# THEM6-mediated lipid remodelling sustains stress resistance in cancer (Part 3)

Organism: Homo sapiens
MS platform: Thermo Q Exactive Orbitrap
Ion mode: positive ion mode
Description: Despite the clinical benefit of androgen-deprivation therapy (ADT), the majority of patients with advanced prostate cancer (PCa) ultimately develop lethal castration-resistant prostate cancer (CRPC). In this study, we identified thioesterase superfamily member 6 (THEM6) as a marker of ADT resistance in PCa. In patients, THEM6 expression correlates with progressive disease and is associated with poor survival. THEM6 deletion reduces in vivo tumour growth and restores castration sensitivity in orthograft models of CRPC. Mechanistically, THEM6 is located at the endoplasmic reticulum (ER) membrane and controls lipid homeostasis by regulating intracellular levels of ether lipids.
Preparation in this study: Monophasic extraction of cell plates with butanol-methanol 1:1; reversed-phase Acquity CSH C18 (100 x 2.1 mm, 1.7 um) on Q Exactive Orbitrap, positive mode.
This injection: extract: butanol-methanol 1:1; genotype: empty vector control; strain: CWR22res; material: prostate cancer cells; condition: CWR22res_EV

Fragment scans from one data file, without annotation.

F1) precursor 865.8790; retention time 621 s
128.0108 105
164.0783 87
218.7738 103
274.8529 95
302.9751 116
341.3515 999
511.4217 114
532.2012 128
579.5824 661
865.8783 485

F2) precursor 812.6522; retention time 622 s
184.0728 999
262.2519 169
479.8110 110
614.5830 147

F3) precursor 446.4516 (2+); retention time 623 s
74.0600 18
268.2989 136
269.3027 18
287.3056 25
296.8111 42
314.3275 66
314.8310 31
338.3040 157
339.3076 24
341.3512 140
437.4426 72
437.9414 70
446.4503 999
554.5875 26

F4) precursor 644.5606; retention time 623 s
85.1012 738
152.1453 862
205.0085 756
212.0587 845
219.8316 816
227.1783 999
249.0928 760
280.9433 998
445.8863 800
574.4665 953

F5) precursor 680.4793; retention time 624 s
68.0212 82
73.0580 77
87.9459 89
271.7805 150
393.8030 118
495.2654 187
549.9408 112
551.3299 679
607.3893 999
663.4551 626

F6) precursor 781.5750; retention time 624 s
60.8884 91
70.9233 106
83.0763 102
110.0129 90
324.6735 126
352.2599 137
358.6846 103
371.9720 116
387.3541 122
497.3087 149
622.9558 127
624.6135 115
772.2889 137
781.5705 999

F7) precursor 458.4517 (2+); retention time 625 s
91.2959 115
164.9289 89
262.9060 999
268.2984 153
341.3499 274
362.3028 166
455.9677 98
458.4527 620
485.5121 97
601.7366 101
865.4279 108

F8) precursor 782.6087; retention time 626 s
85.1009 267
150.8785 219
560.6046 235
607.3622 284
641.5825 999

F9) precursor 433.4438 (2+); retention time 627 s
71.0855 19
91.2928 21
268.2987 118
287.3058 23
296.8099 41
312.2889 140
313.2924 27
314.3280 57
314.8293 19
341.3502 108
342.3539 26
424.4372 77
424.9344 76
433.4427 999

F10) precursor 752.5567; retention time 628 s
120.9658 262
164.0078 999
180.7841 250
184.0732 317
197.1262 236
262.9067 887
346.9415 246
360.8822 264
709.5058 902
752.5493 793

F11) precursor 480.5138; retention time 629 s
50.4482 37
53.3903 52
55.5969 43
61.4828 36
66.7347 55
69.3312 38
87.4591 39
91.2931 69
108.6117 42
171.5372 43
179.0594 49
239.4843 45
480.5131 999

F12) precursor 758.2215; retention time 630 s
73.0472 82
149.0444 91
167.0550 190
221.0841 100
225.0417 115
239.0947 239
281.0493 146
299.0605 999
341.0193 63
355.0690 292
359.0272 410
415.0349 270
429.0870 307
503.1057 300

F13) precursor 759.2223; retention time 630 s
167.0549 260
225.0434 189
239.0943 263
299.0606 999
300.0613 701
355.0680 381
356.0692 233
359.0272 414
360.0279 336
415.0345 239
416.0360 331
429.0866 306
430.0891 394
504.1054 349

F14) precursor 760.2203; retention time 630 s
167.0545 87
184.0727 999
239.0940 119
299.0609 343
300.0610 146
301.0585 166
357.0674 96
359.0263 140
361.0249 98
415.0363 70
417.0338 98
431.0863 110
505.1055 90
619.5635 399

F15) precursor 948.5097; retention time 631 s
74.0825 176
164.0078 236
175.0353 176
213.9121 215
274.1080 211
356.2546 194
361.8073 196
443.8603 187
461.0453 205
642.0716 197
752.5511 999
811.0021 214
870.5143 243
930.1785 252

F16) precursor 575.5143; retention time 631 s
52.6191 529
60.3497 607
63.9950 685
77.4918 712
80.9022 743
82.6556 680
91.2949 999
100.2462 824
155.2629 803
380.2541 944

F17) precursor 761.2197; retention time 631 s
167.0548 362
184.0729 992
239.0941 304
299.0607 999
300.0616 687
301.0582 732
302.0578 287
356.0688 267
359.0260 259
360.0292 262
361.0246 307
430.0886 273
506.1030 337
620.5680 639

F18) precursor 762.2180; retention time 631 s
184.0728 999

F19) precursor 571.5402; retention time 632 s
63.8904 544
71.9340 633
151.0848 661
184.2201 779
198.0099 619
286.2437 999
453.4849 674

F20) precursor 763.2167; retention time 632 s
184.0729 999
185.0764 126

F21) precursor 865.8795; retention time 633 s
194.9591 61
326.8080 64
341.3515 999
552.8719 87
579.5800 746
865.8765 404

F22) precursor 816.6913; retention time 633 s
184.0729 999
185.0765 54

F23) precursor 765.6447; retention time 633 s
75.0432 58
184.0730 999
185.0765 443
186.0778 332
231.8642 54
627.5960 65
765.6414 128

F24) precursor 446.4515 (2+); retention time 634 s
268.2987 124
296.8105 49
297.3100 20
314.3280 74
314.8297 32
338.3043 146
339.3070 20
341.3514 133
342.3545 21
437.4464 56
437.9419 81
438.4378 24
446.4504 999
554.5955 21

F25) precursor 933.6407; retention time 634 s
356.3734 236
555.0257 270
585.0167 244
617.4547 233
652.5951 562
655.1068 226
776.5984 999
835.6628 984

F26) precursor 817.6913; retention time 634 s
184.0728 999
185.0763 130

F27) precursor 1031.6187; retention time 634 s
154.8941 143
455.4976 169
674.1767 199
776.5929 281
828.2535 199
831.3083 184
835.6654 999

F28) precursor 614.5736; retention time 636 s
56.6158 705
58.7831 654
60.2062 744
66.1882 776
99.9028 933
112.6112 698
202.9443 843
217.3198 894
217.3472 999

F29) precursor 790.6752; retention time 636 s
184.0728 999

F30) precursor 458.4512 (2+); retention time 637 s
95.0850 337
100.7175 291
114.4559 266
149.2336 260
160.6761 268
262.9055 999
297.6659 289
314.3247 318
341.3488 652
385.7200 296
458.4499 934
460.3839 289
667.8952 314
738.3447 306
